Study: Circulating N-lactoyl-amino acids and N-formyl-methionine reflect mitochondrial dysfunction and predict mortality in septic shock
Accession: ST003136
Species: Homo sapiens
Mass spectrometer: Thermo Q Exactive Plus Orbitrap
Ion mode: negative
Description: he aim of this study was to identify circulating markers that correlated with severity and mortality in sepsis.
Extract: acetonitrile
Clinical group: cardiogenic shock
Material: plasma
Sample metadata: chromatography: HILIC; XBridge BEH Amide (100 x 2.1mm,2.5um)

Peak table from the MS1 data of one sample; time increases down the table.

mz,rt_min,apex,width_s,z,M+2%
220.944,5.05,2.5e5,8,-,-
370.181,5.05,2.3e5,8,-,-
310.091,5.05,2.3e5,8,-,-
132.067,5.05,1.8e5,5,-,-
192.034,5.05,1.7e5,13,-,-
246.981,5.05,1.4e5,9,-,-
328.107,5.05,1.3e5,7,-,-
344.135,5.05,1.1e5,9,-,-
201.113,5.05,1.1e5,8,-,-
189.077,5.05,1.0e5,6,-,-
127.051,5.05,9.1e4,19,-,-
857.850,5.05,8.7e4,9,-,-
194.046,5.05,6.6e4,5,-,-
247.069,5.05,6.2e4,5,-,-
179.137,5.07,4.2e5,5,-,-
163.061,5.07,3.3e5,8,-,-
283.104,5.07,1.8e5,8,-,-
179.044,5.07,1.6e5,5,-,-
259.013,5.07,1.5e5,12,-,-
293.176,5.07,1.4e5,18,-,-
225.007,5.07,1.2e5,9,-,-
375.141,5.07,1.1e5,8,-,-
112.040,5.07,9.5e4,8,-,-
368.125,5.07,9.5e4,8,-,-
130.974,5.07,9.0e4,5,-,-
328.985,5.07,7.8e4,7,-,-
241.108,5.07,5.9e4,7,-,-
275.108,5.09,5.3e5,12,-,-
91.029,5.09,5.2e5,13,-,-
961.930,5.09,4.3e5,13,-,-
231.082,5.09,2.7e5,13,-,-
305.119,5.09,2.0e5,6,-,-
213.985,5.09,1.9e5,6,-,-
777.851,5.09,1.9e5,13,-,-
86.208,5.09,1.6e5,8,-,-
327.101,5.09,1.3e5,15,-,-
175.025,5.09,8.7e4,6,-,-
243.049,5.09,6.5e4,6,-,-
122.045,5.11,4.2e5,7,-,-
299.099,5.11,3.8e5,9,-,-
217.021,5.11,3.6e5,15,-,-
216.099,5.11,3.4e5,5,-,-
401.697,5.11,3.4e5,8,2,-
185.067,5.11,3.3e5,7,-,-
311.666,5.11,2.9e5,8,-,-
96.009,5.11,2.0e5,99,-,-
264.073,5.11,1.7e5,9,-,-
171.028,5.11,1.5e5,15,-,-
143.029,5.11,1.4e5,8,-,-
404.708,5.11,1.4e5,10,-,-
179.038,5.11,1.3e5,40,-,-
325.126,5.11,1.1e5,12,-,-
100.004,5.11,1.1e5,67,-,-
90.021,5.11,1.0e5,7,-,-
226.057,5.11,8.8e4,10,-,-
196.073,5.13,5.5e5,5,-,-
171.066,5.13,3.6e5,8,-,-
237.092,5.13,3.3e5,11,-,-
88.041,5.13,3.2e5,6,-,-
325.135,5.13,2.9e5,6,-,-
225.055,5.13,2.9e5,10,-,-
541.266,5.13,2.0e5,5,-,-
195.051,5.13,1.7e5,21,-,-
113.993,5.13,1.4e5,11,-,-
165.041,5.13,1.3e5,9,-,-
153.059,5.13,1.2e5,12,-,-
306.087,5.13,1.0e5,9,-,-
115.002,5.13,6.6e4,21,-,-
159.078,5.15,6.4e5,7,-,-
114.020,5.15,6.3e5,12,-,-
215.136,5.15,4.7e5,14,-,-
311.110,5.15,4.4e5,6,-,-
452.224,5.15,4.0e5,7,-,-
348.143,5.15,3.0e5,7,-,-
197.082,5.15,3.0e5,8,-,-
162.059,5.15,2.6e5,7,-,-
117.033,5.15,2.3e5,9,-,-
215.050,5.15,2.2e5,19,-,-
307.084,5.15,2.1e5,12,-,-
221.160,5.15,2.0e5,14,-,-
317.130,5.15,1.9e5,5,-,-
215.010,5.15,1.8e5,19,-,-
86.052,5.15,1.7e5,12,-,-
86.025,5.15,1.6e5,94,-,-
962.933,5.15,1.5e5,10,-,-
84.009,5.15,1.5e5,16,-,-
120.045,5.15,1.5e5,12,-,-
169.070,5.15,1.4e5,12,-,-
133.051,5.15,1.3e5,13,-,-
565.302,5.15,1.3e5,9,-,-
114.992,5.15,1.2e5,9,-,-
186.077,5.15,1.2e5,15,-,-
91.059,5.15,1.2e5,9,-,-
76.028,5.15,1.0e5,12,-,-
218.040,5.15,9.5e4,15,-,-
127.077,5.15,8.4e4,12,-,-
214.987,5.15,8.3e4,16,-,-
221.072,5.15,7.5e4,13,-,-
117.019,5.17,6.4e5,10,-,-
104.035,5.17,5.5e5,13,-,-
122.045,5.17,5.4e5,6,-,-
112.017,5.17,5.2e5,10,-,-
99.046,5.17,5.0e5,13,-,-
244.094,5.17,5.0e5,12,-,-
107.035,5.17,4.8e5,12,-,-
272.098,5.17,4.6e5,12,-,-
547.169,5.17,4.5e5,15,1,-
261.059,5.17,4.2e5,11,-,-
102.046,5.17,3.3e5,12,-,-
145.062,5.17,3.2e5,15,-,-
156.027,5.17,3.0e5,12,-,-
364.137,5.17,2.9e5,8,-,-
77.016,5.17,2.8e5,13,-,-
378.150,5.17,2.5e5,13,-,-
94.039,5.17,2.5e5,12,-,-
316.117,5.17,2.2e5,5,-,-
128.005,5.17,2.2e5,12,-,-
559.209,5.17,2.1e5,8,-,-
133.014,5.17,2.1e5,16,-,-
278.118,5.17,1.9e5,10,-,-
339.141,5.17,1.8e5,5,-,-
217.135,5.17,1.6e5,15,-,-
407.096,5.17,1.5e5,14,-,-
86.001,5.17,1.3e5,12,-,-
255.072,5.17,8.0e4,8,-,-
126.031,5.17,7.0e4,14,-,-
148.052,5.19,6.4e5,12,-,-
183.070,5.19,6.2e5,12,-,-
319.664,5.19,6.2e5,7,2,-
127.001,5.19,4.8e5,13,-,-
315.094,5.19,4.4e5,11,-,-
412.705,5.19,3.7e5,5,-,-
282.084,5.19,3.5e5,6,-,-
81.035,5.19,3.2e5,13,-,-
120.057,5.19,3.2e5,13,-,-
129.019,5.19,3.0e5,24,-,-
401.076,5.19,2.5e5,12,-,-
111.009,5.19,2.0e5,13,-,-
110.045,5.19,1.9e5,8,-,-
227.079,5.19,1.8e5,9,-,-
152.056,5.19,1.7e5,7,-,-
86.208,5.19,1.7e5,7,-,-
267.079,5.19,1.7e5,12,-,-
104.062,5.19,1.7e5,12,-,-
546.173,5.19,1.5e5,15,-,-
207.051,5.19,1.5e5,12,-,-
183.061,5.19,1.4e5,11,-,-
110.025,5.19,1.3e5,34,-,-
370.157,5.19,1.0e5,9,-,-
162.052,5.19,8.8e4,10,-,-
277.033,5.19,8.2e4,8,-,-
282.120,5.21,4.8e5,6,-,-
253.057,5.21,4.7e5,14,-,-
76.040,5.21,4.7e5,13,-,-
553.189,5.21,4.5e5,13,-,-
244.065,5.21,2.9e5,6,-,-
215.068,5.21,2.8e5,6,-,-
321.080,5.21,2.3e5,15,-,-
201.038,5.21,1.9e5,14,-,-
147.030,5.21,1.9e5,21,-,-
288.140,5.21,1.6e5,5,-,-
193.035,5.21,1.5e5,11,-,-
259.077,5.21,1.5e5,14,-,-
91.004,5.21,1.4e5,13,-,-
271.067,5.21,1.3e5,13,-,-
205.052,5.21,1.3e5,15,-,-
100.991,5.21,1.3e5,13,-,-
430.149,5.21,1.2e5,5,-,-
160.977,5.21,1.2e5,13,-,-
162.041,5.21,1.1e5,11,-,-
113.989,5.21,8.7e4,7,-,-
209.067,5.21,8.7e4,11,-,-
171.103,5.21,8.2e4,13,-,-
134.036,5.21,8.1e4,8,-,-
278.973,5.23,2.4e5,6,-,-
163.025,5.23,2.2e5,24,-,-
321.114,5.23,2.1e5,7,-,-
204.052,5.23,1.6e5,11,-,-
109.041,5.23,1.1e5,71,-,-
552.192,5.23,1.0e5,15,-,-
125.036,5.23,9.4e4,9,-,-
125.018,5.25,1.9e5,6,-,-
132.067,5.25,1.6e5,7,-,-
215.015,5.25,1.4e5,19,-,-
813.822,5.25,1.4e5,10,-,-
159.030,5.25,1.0e5,12,-,-
199.007,5.25,8.9e4,8,-,-
220.887,5.25,8.1e4,25,-,-
191.056,5.25,8.1e4,12,-,-
157.087,5.25,6.3e4,16,-,-
267.110,5.27,6.7e5,5,-,-
347.085,5.27,6.2e5,6,-,-
271.006,5.27,5.2e5,7,-,-
145.014,5.27,5.2e5,6,-,-
943.875,5.27,3.6e5,6,1,-
379.014,5.27,3.4e5,6,-,-
284.145,5.27,3.3e5,5,-,-
187.098,5.27,3.0e5,7,-,-
158.082,5.27,2.3e5,5,-,-
353.105,5.27,2.2e5,4,-,-
